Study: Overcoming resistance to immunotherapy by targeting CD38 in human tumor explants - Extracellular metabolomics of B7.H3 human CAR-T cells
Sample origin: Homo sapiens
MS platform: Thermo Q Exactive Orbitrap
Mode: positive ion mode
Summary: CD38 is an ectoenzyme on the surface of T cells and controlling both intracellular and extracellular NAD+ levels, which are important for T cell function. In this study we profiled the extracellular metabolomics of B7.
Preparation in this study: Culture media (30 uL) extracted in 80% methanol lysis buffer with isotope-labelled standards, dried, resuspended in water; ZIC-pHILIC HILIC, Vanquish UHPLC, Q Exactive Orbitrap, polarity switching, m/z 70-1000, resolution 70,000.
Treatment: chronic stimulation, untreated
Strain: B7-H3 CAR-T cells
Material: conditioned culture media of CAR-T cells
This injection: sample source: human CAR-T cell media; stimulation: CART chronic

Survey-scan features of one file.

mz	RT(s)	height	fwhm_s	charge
393.210	124	9.1e5	7	-
695.187	124	6.9e5	7	-
329.093	125	3.2e6	14	-
174.058	125	3.2e6	10	-
347.083	125	2.7e6	7	-
263.121	125	1.3e6	9	-
97.076	125	8.5e5	10	-
177.102	125	7.2e5	13	-
128.053	126	2.6e6	9	-
450.322	126	2.3e6	9	1
367.176	126	2.1e6	8	-
665.208	126	1.7e6	7	1
379.070	126	1.7e6	17	-
467.349	126	6.5e5	7	-
432.311	128	2.6e6	9	1
193.144	128	2.1e6	7	-
414.301	128	1.7e6	10	-
309.112	128	1.5e6	6	-
349.183	128	1.1e6	8	-
349.258	128	7.6e5	8	-
313.237	128	5.1e5	6	-
198.185	128	5.1e5	5	-
266.173	128	4.6e5	7	-
111.081	128	4.4e5	11	-
281.138	128	3.9e5	8	-
253.143	129	2.0e6	8	1
533.326	129	1.4e6	8	-
136.076	129	1.1e6	36	-
211.144	129	9.5e5	6	-
117.091	129	6.9e5	5	-
449.136	129	6.9e5	7	-
610.184	129	4.7e5	8	-
135.102	130	2.9e6	7	-
156.139	130	2.8e6	8	-
73.076	130	2.4e6	7	-
98.071	130	1.8e6	10	-
321.091	130	1.7e6	8	-
534.313	130	1.1e6	7	-
155.118	130	1.0e6	7	-
230.175	130	1.0e6	6	-
316.248	130	8.7e5	8	-
275.139	130	8.7e5	22	-
101.071	130	7.7e5	10	-
237.196	130	6.4e5	57	-
578.339	130	6.0e5	6	-
620.364	130	6.0e5	5	-
293.149	130	5.3e5	15	-
267.159	130	5.1e5	7	-
255.050	130	4.4e5	7	-
368.095	130	4.0e5	7	-
253.165	130	3.5e5	5	-
183.102	130	3.4e5	12	-
464.314	130	3.1e5	5	-
212.165	131	2.1e6	7	-
212.101	131	2.0e6	8	-
490.286	131	1.4e6	6	1
233.124	131	1.2e6	7	-
198.113	131	8.8e5	14	-
315.264	131	8.7e5	7	-
339.155	131	8.2e5	7	-
510.319	131	6.7e5	6	-
109.101	131	6.3e5	148	-
167.107	131	5.2e5	10	-
255.159	131	4.6e5	9	-
251.175	131	3.9e5	7	-
625.318	131	3.9e5	5	-
161.092	131	3.8e5	7	-
123.081	131	3.6e5	8	-
202.119	131	2.9e5	7	-
140.107	131	2.9e5	16	-
545.208	132	2.9e6	6	1
466.201	132	2.7e6	6	1
446.260	132	2.1e6	6	1
305.157	132	1.2e6	7	-
566.136	132	1.1e6	6	-
162.092	132	1.1e6	7	-
229.155	132	1.1e6	6	-
466.316	132	1.0e6	6	1
163.075	132	9.9e5	9	-
299.149	132	9.0e5	8	-
302.233	132	8.7e5	6	-
183.077	132	7.5e5	9	-
135.081	132	6.1e5	9	-
197.128	132	6.1e5	12	-
179.093	132	6.1e5	10	-
235.133	132	6.0e5	5	-
193.109	132	5.7e5	6	-
298.056	132	5.6e5	6	-
208.061	132	5.1e5	6	-
315.134	132	5.1e5	7	-
321.131	132	4.7e5	7	-
184.170	132	4.5e5	9	-
483.344	132	4.3e5	5	-
216.123	132	4.2e5	15	-
165.076	132	4.1e5	8	-
386.239	132	3.9e5	5	-
220.043	132	3.7e5	7	-
255.106	132	3.3e5	9	-
215.139	132	3.2e5	7	-
496.175	132	3.0e5	7	-
216.160	132	3.0e5	12	-
235.054	132	3.0e5	9	-
287.114	132	2.9e5	10	-
374.115	133	2.8e6	6	1
325.122	133	2.8e6	8	1
402.234	133	2.8e6	6	1
261.131	133	2.8e6	5	-
128.954	133	2.3e6	5	-
274.107	133	2.3e6	6	1
288.217	133	1.6e6	6	-
174.149	133	1.5e6	10	-
475.219	133	1.4e6	5	-
187.144	133	1.2e6	14	-
140.082	133	1.2e6	8	-
284.133	133	1.2e6	6	-
222.113	133	9.4e5	8	-
262.151	133	9.4e5	8	-
347.103	133	9.2e5	16	-
291.134	133	8.5e5	6	-
287.233	133	8.0e5	6	-
261.121	133	7.4e5	12	-
154.123	133	7.3e5	11	-
198.149	133	6.8e5	6	-
123.067	133	6.3e5	3	-
204.123	133	5.7e5	28	-
155.093	133	5.0e5	6	-
383.170	133	4.6e5	5	-
125.107	133	4.6e5	32	-
631.244	133	4.4e5	6	-
271.165	133	3.9e5	13	-
193.134	133	3.7e5	144	-
230.139	133	3.7e5	7	-
383.226	133	3.5e5	17	-
273.091	133	3.5e5	16	-
236.166	133	3.4e5	10	-
199.149	133	3.2e5	6	-
145.072	133	3.2e5	5	-
151.087	133	3.2e5	59	-
242.092	133	3.0e5	19	-
358.207	134	1.4e6	13	-
200.145	134	9.2e5	10	-
476.093	134	7.9e5	9	-
274.201	134	7.9e5	10	-
162.076	134	7.2e5	14	-
238.107	134	4.1e5	12	-
153.102	134	4.0e5	20	-
239.066	138	2.1e6	24	-
166.050	138	1.2e6	14	-
274.092	138	1.1e6	13	-
158.154	138	8.8e5	153	-
177.112	138	8.5e5	19	-
214.091	138	7.3e5	30	-
133.086	138	6.8e5	17	-
158.081	138	6.7e5	16	-
128.107	138	6.2e5	89	-
175.119	138	5.7e5	46	-
194.085	138	4.8e5	13	-
145.076	138	4.5e5	10	-
159.113	138	3.0e5	18	-
159.092	139	1.1e6	12	-
194.118	139	6.5e5	53	-
174.113	139	6.4e5	37	-
152.047	139	5.8e5	142	-
200.056	139	4.8e5	10	-
172.116	139	4.6e5	55	-
139.123	141	1.0e6	13	-
195.114	141	3.0e5	17	-
212.149	143	1.4e6	17	-
88.076	143	1.0e6	131	-
146.060	143	6.5e5	13	-
186.113	143	6.3e5	40	-
193.098	143	6.3e5	22	-
184.097	143	6.1e5	28	-
139.087	143	6.1e5	37	-
279.159	143	4.4e5	53	-
274.128	143	4.0e5	19	-
156.102	143	3.5e5	55	-
117.102	143	3.0e5	99	-
267.145	144	2.9e6	21	1
132.102	144	1.7e6	49	-
213.087	144	1.5e6	15	-
144.048	144	1.5e6	9	-
104.107	144	1.3e6	40	-
142.061	144	1.0e6	10	-
173.129	144	4.5e5	20	-
86.096	144	4.1e5	45	-
296.135	144	4.0e5	21	-
144.928	144	3.6e5	125	-
160.068	144	3.2e5	5	-
196.097	146	3.5e5	23	-
149.071	147	8.4e5	16	-
141.066	147	8.2e5	22	-
208.097	147	7.5e5	36	-
85.040	147	6.5e5	13	-
384.129	147	5.1e5	23	-
124.043	147	4.3e5	12	-
153.035	147	3.2e5	9	-
169.134	148	2.5e6	16	1
109.076	148	4.0e5	16	-
227.175	148	3.1e5	20	-
154.050	149	5.2e5	22	-
142.050	149	5.0e5	10	-
124.076	149	4.1e5	17	-
84.064	149	3.4e5	15	-
198.053	151	2.2e6	10	-
168.066	151	1.4e6	10	-
185.092	151	6.6e5	24	-
168.138	151	5.7e5	93	-
144.066	151	5.7e5	20	-
130.065	151	3.2e5	15	-
222.053	152	2.1e6	10	1
220.082	152	5.4e5	13	-
141.102	152	3.7e5	21	-
174.055	153	6.3e5	14	-
269.138	153	5.4e5	45	-
157.072	153	5.1e5	17	-
257.063	153	4.3e5	15	-
175.087	153	3.4e5	15	-
186.076	154	1.9e6	15	-
138.066	154	1.8e6	13	-
260.186	154	1.2e6	31	1
138.091	154	9.5e5	13	-
130.086	156	1.3e6	19	-
147.077	156	2.9e5	53	-
125.071	158	3.0e6	17	1
137.082	158	2.0e6	5	-
156.077	158	1.4e6	51	-
158.093	158	7.5e5	48	-
157.170	158	7.1e5	46	-
127.050	158	5.9e5	19	-
243.106	158	5.8e5	19	-
155.118	158	5.3e5	19	-
169.076	158	4.7e5	12	-
271.042	158	3.9e5	12	-
139.050	158	3.3e5	41	-
180.113	158	2.8e5	36	-
116.017	159	9.6e5	11	-
110.060	159	5.1e5	19	-
243.088	159	4.2e5	17	-
218.103	159	4.1e5	26	-
182.045	160	6.9e5	26	-
173.079	161	2.2e6	14	1
89.060	161	1.3e6	15	-
147.055	161	7.3e5	13	-
188.128	161	5.5e5	38	-
230.066	161	3.7e5	15	-
171.077	162	6.1e5	16	-
98.071	163	3.0e6	5	-
101.071	163	1.4e6	5	-
85.076	163	1.3e6	5	-
146.045	163	4.6e5	10	-
150.055	163	3.1e5	27	-
345.088	163	3.0e5	24	-
153.066	165	3.8e5	13	-
238.045	165	3.3e5	27	-
198.076	166	5.1e5	19	-
210.076	166	3.5e5	22	-
245.100	166	3.1e5	15	-
298.097	167	1.4e6	16	1
228.087	167	6.3e5	26	-
258.079	167	5.4e5	38	-
216.063	167	4.6e5	23	-
313.118	167	3.2e5	27	-
76.039	168	1.6e6	26	-
516.174	168	1.6e6	45	-
187.060	168	1.4e6	17	-
161.071	168	1.2e6	14	-
323.106	168	8.3e5	27	-
170.045	168	3.2e5	16	-
157.050	169	1.8e6	10	-
86.060	169	9.9e5	14	-
537.152	169	6.3e5	46	-
476.093	169	4.7e5	16	-
250.092	169	4.2e5	13	-
139.039	169	3.4e5	9	-
188.056	169	3.1e5	12	-
166.098	170	3.1e6	21	-
137.082	170	3.1e6	5	-
140.082	170	2.9e6	5	-
181.109	170	2.1e6	16	-
122.071	170	1.9e6	5	-
110.071	170	1.9e6	5	-
101.071	170	1.8e6	5	-
111.055	170	1.7e6	14	-
97.076	170	1.7e6	5	-
125.082	170	1.5e6	5	-
136.087	170	1.5e6	5	-
154.098	170	1.5e6	5	-
179.093	170	1.2e6	5	-
128.082	170	1.2e6	12	-
117.066	170	1.2e6	6	-
152.082	170	1.2e6	5	-
163.098	170	1.2e6	5	-
193.109	170	1.1e6	5	-
149.082	170	1.1e6	5	-
127.087	170	1.1e6	16	-
139.098	170	9.8e5	5	-
155.093	170	9.8e5	6	-
170.093	170	9.6e5	5	-
103.087	170	9.2e5	12	-
114.066	170	8.9e5	34	-
126.103	170	8.8e5	5	-
131.082	170	8.3e5	12	-
164.093	170	8.1e5	6	-
115.087	170	7.9e5	5	-
206.103	170	7.8e5	16	-
220.119	170	7.8e5	5	-
141.077	170	7.7e5	6	-
111.092	170	7.7e5	5	-
137.071	170	7.7e5	20	-
175.098	170	7.6e5	5	-
168.113	170	7.6e5	5	-
85.076	170	7.5e5	5	-
169.109	170	7.4e5	6	-
138.103	170	7.4e5	5	-
123.067	170	7.4e5	5	-
145.097	170	7.3e5	6	-
150.103	170	7.2e5	5	-
165.077	170	7.0e5	5	-
202.108	170	6.6e5	27	-
153.077	170	6.5e5	5	-
178.109	170	6.5e5	7	-
142.098	170	6.4e5	6	-
194.104	170	6.1e5	10	-
148.087	170	6.1e5	5	-
191.093	170	5.9e5	5	-
209.104	170	5.9e5	9	-
184.108	170	5.7e5	5	-
211.119	170	5.7e5	22	-
87.055	170	5.6e5	6	-
130.098	170	5.4e5	5	-
205.108	170	5.3e5	10	-
176.093	170	5.2e5	12	-
232.119	170	5.2e5	6	-
168.077	170	5.0e5	38	-
144.113	170	4.8e5	5	-
169.097	170	4.6e5	46	-
116.082	170	4.4e5	14	-
102.066	170	4.4e5	16	-
178.097	170	4.4e5	13	-
144.077	170	4.1e5	12	-
153.114	170	4.1e5	14	-
161.082	170	4.0e5	14	-
223.119	170	3.9e5	15	-
150.066	170	3.6e5	17	-
244.082	170	3.5e5	29	-
196.108	170	3.4e5	42	-
189.114	170	3.2e5	23	-
134.071	170	3.2e5	24	-
221.103	170	3.1e5	16	-
262.129	170	3.0e5	26	-
130.061	170	2.8e5	41	-
232.082	173	9.7e5	14	-
102.091	173	3.0e5	15	-
174.022	174	1.1e6	16	-
273.108	174	3.2e5	23	-
124.052	175	1.4e6	5	-
137.082	175	1.3e6	6	-
120.066	175	9.0e5	6	-
279.091	175	6.9e5	17	-
172.006	175	4.9e5	15	-
456.105	175	3.9e5	22	-
217.071	175	3.2e5	15	-
289.118	175	3.0e5	16	-
252.108	176	5.0e5	10	-
227.055	176	3.7e5	19	-
105.034	177	2.0e6	23	1
118.065	177	1.7e6	24	-
447.120	177	6.0e5	23	-
157.035	177	5.5e5	10	-
201.124	177	3.9e5	13	-
277.064	177	3.4e5	35	-
84.044	177	3.3e5	72	-
168.102	177	3.0e5	17	-
146.060	179	2.8e6	12	1
226.108	179	1.3e6	31	1
123.045	179	6.2e5	9	-
74.060	179	4.8e5	28	-
90.055	180	2.8e6	6	-
123.062	180	1.5e6	9	-
314.181	180	1.4e6	39	1
123.040	180	8.6e5	9	-
237.135	180	5.7e5	16	-
157.061	180	4.9e5	16	-
297.154	180	4.6e5	21	-
272.186	180	4.3e5	23	-
78.034	180	2.9e5	10	-
123.092	181	2.2e6	8	-
123.048	181	1.4e6	12	-
137.082	181	1.1e6	5	-
80.049	181	8.3e5	10	-
246.134	181	7.7e5	37	-
242.223	181	6.9e5	49	-
235.119	181	6.2e5	16	-
89.071	181	4.7e5	22	-
135.085	181	4.6e5	15	-
207.088	181	4.3e5	13	-
166.086	181	4.3e5	25	-
180.077	181	3.6e5	16	-
155.093	181	3.4e5	5	-
